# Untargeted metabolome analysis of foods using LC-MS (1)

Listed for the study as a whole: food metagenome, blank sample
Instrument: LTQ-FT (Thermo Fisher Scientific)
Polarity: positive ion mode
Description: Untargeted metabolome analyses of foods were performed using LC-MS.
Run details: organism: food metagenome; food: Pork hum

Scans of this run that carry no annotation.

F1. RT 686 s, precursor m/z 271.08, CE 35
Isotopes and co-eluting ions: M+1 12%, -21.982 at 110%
198.0047 17
200.1098 7
224.9403 2
227.1769 9
253.0692 100
254.0307 29

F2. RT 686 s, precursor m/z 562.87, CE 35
271.1656 16
329.0364 69
330.1267 3
331.1029 19
387.0587 7
388.9797 4
426.7902 4
434.7843 4
436.7787 6
442.7187 4
444.9807 63
446.7969 100
502.7873 6
504.9127 17
516.3976 2

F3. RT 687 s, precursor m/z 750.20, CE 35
272.0447 2
506.7891 6
507.6856 3
514.1630 3
518.9114 3
614.7086 4
622.5069 13
623.6121 15
624.6136 4
632.1752 14
632.8781 5
633.8160 12
634.8275 4
681.7311 14
682.7757 36
687.6412 4
690.4676 2
691.4381 8
692.3447 100
702.9763 2
714.4072 11

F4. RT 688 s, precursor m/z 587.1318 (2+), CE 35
450.6306 3
458.7379 3
460.7642 8
468.8218 2
470.8013 4
518.7977 26
527.3209 3
529.3470 100
551.2439 5

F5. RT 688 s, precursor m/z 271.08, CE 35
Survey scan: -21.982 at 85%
198.0837 13
200.0648 5
227.0526 11
253.0618 100
254.1191 30

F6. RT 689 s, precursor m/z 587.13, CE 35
450.7095 3
460.7383 7
470.7476 3
518.6923 16
519.3563 2
527.2357 4
529.2428 100
551.2802 4

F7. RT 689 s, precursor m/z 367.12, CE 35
204.9725 100
248.9986 7
250.8025 3
307.1583 2

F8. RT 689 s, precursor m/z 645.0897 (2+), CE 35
410.6909 2
508.7719 5
516.7663 7
518.5983 21
526.8405 11
529.2356 100
576.6811 36
586.6699 4
598.5737 2
609.0917 3

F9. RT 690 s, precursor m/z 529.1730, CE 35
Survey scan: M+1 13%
205.0621 6
347.1306 36
348.1618 8
367.1836 100
368.1574 29
369.1805 3
404.7376 4
412.8954 2
413.7795 3
414.6808 4
462.7612 2

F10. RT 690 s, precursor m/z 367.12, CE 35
205.0546 100
250.8139 2

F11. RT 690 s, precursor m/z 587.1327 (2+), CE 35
450.6968 2
458.6715 2
460.7655 5
468.7307 2
518.6306 13
527.3120 3
529.2881 100
551.3229 6

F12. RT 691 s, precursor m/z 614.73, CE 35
253.1377 7
271.2064 24
363.0768 4
365.3577 3
367.2886 29
368.0315 4
372.8409 11
381.0062 3
383.0274 17
389.1002 2
430.7355 6
472.7125 2
478.6909 13
488.7187 57
495.1140 6
496.4567 35
497.0838 8
498.6857 59
499.2881 3
529.4383 3
530.6267 7
540.4963 4
545.5832 6
546.5583 100
547.2083 14
554.6683 3
556.4123 12
557.0142 3
567.2135 3
568.2102 10

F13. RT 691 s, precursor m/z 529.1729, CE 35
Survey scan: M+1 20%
205.0774 6
347.1351 32
348.2330 5
367.1786 100
368.1620 16
414.6873 2

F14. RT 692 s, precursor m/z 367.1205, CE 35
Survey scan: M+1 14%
205.0925 100
240.8088 3
248.9007 2

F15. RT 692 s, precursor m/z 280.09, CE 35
104.0500 32
220.9604 100

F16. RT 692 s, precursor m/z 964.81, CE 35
367.2076 7
403.2424 6
419.2490 6
425.0343 6
504.5801 4
539.7169 4
563.0100 11
611.9113 4
612.6968 9
618.9779 10
620.5329 47
622.7274 6
722.9907 7
730.7555 13
778.5817 4
780.6716 31
788.5830 20
808.6146 21
812.8963 25
828.4728 100
832.2676 5
836.4342 26
838.4641 51
844.9660 4
848.6231 19
850.7481 5
888.8216 6
896.5137 54
904.9404 17
906.4995 6
918.5382 15
926.6415 24
928.5568 22
941.3196 4
941.9222 10
946.0703 10

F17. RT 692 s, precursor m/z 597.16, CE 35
460.6848 7
462.9385 4
468.6967 5
470.6726 12
478.7529 13
528.3224 7
529.0675 92
538.2951 2
551.2427 100

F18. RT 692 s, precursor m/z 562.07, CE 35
272.1672 7
296.0244 4
299.3104 6
305.8598 7
330.1381 6
330.9900 5
367.2516 5
368.2881 7
383.9510 7
424.8726 8
426.4213 7
427.0300 5
428.1652 15
429.1390 6
430.9520 5
435.8211 9
436.8323 5
441.1354 12
442.1037 8
443.9858 46
444.7230 40
445.8701 73
446.7922 100
477.7089 5
486.0057 5
493.7578 33
494.4895 23
501.9203 5
503.8509 8
504.7735 24
515.0720 9
516.1469 12
518.1406 5
523.9943 13
526.0495 20
531.7719 4

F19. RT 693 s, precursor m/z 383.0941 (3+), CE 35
207.0220 4
254.8839 16
256.7702 100
264.8554 23
266.8551 28
314.8553 10
323.1786 3
325.0629 2
365.9647 2
477.8706 2

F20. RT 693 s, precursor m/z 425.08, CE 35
367.2082 100
389.0648 3

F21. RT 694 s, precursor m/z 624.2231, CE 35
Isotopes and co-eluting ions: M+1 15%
220.9863 9
280.1132 100
388.9574 5
487.9018 2
488.7304 4
498.7021 18
503.9398 2
505.8589 9
506.7521 12
507.8820 6
508.7411 16
540.4609 2
549.7143 3
556.4693 33
566.9528 5
577.7685 3
578.5919 2

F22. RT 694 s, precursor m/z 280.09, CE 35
104.0411 27
221.0000 100

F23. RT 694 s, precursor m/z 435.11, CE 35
317.0247 3
367.1676 100
389.2317 31

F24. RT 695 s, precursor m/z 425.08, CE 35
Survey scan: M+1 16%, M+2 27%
367.1763 100
389.2054 3

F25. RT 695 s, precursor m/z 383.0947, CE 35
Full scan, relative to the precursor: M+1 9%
179.8773 4
207.1804 11
246.0959 2
254.8745 25
256.8223 76
264.9111 27
266.8682 100
271.0446 15
314.6881 6
318.2567 2
323.2849 19
325.1256 4
366.2959 7

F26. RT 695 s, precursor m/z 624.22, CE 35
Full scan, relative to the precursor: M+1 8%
220.9841 5
280.0779 100
488.6862 2
498.5676 2
506.7223 7
507.9041 3
508.8154 6
547.3589 2
548.2892 2
555.8235 2
556.5755 3

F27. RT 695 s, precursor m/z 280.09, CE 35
103.9352 25
220.9754 100

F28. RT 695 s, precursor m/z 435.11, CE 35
367.1772 100
389.2414 29

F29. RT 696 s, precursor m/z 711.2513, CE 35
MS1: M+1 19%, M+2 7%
367.1375 100
368.1703 4
478.8495 5
509.5443 2
547.2673 3
548.3967 2
563.2303 3
592.8456 7
594.8017 7
620.9504 2
621.8953 2
636.7720 3
642.5455 3
653.0543 2
664.9311 5
666.0740 3
673.1315 6
675.0073 11
702.1619 4

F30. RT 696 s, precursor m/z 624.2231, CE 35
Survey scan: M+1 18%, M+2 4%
221.0814 9
280.1340 100

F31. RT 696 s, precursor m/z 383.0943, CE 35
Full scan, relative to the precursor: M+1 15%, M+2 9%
136.9358 5
204.9830 5
221.0075 4
254.1134 10
256.7932 16
267.0736 7
270.9903 7
309.2144 10
324.9973 11
349.2061 26
366.0404 100

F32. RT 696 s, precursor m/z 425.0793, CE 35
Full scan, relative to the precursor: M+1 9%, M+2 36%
367.1913 100
389.1608 3

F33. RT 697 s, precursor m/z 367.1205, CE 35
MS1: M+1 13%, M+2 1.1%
205.0150 100
206.0777 42

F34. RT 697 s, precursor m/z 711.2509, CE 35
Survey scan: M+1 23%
336.2324 2
365.8663 3
367.2864 100
653.2144 4
673.0574 2
682.1343 3
696.2753 3
702.9515 3

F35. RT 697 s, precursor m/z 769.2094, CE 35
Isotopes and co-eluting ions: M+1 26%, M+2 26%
266.9156 2
367.0979 41
385.0881 3
425.0521 100
527.4595 4
709.4343 2
711.1541 2
737.5316 4
745.4224 7
750.3254 4
751.4019 5

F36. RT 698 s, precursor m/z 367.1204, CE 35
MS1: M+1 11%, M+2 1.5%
204.9971 100
206.0693 63

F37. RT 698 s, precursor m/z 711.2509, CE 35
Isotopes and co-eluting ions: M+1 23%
367.1849 100
368.0709 8
564.2879 4
580.0732 3
594.7720 3
658.9489 4
702.6225 3
703.9256 4

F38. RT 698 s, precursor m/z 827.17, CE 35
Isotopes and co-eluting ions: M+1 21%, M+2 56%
367.2133 100
447.3220 2
482.8122 38
584.4016 3
644.9520 3
791.1159 16

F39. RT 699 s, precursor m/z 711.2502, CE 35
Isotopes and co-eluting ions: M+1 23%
367.1767 100

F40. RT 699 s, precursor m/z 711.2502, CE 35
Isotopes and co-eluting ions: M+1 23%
367.2293 100
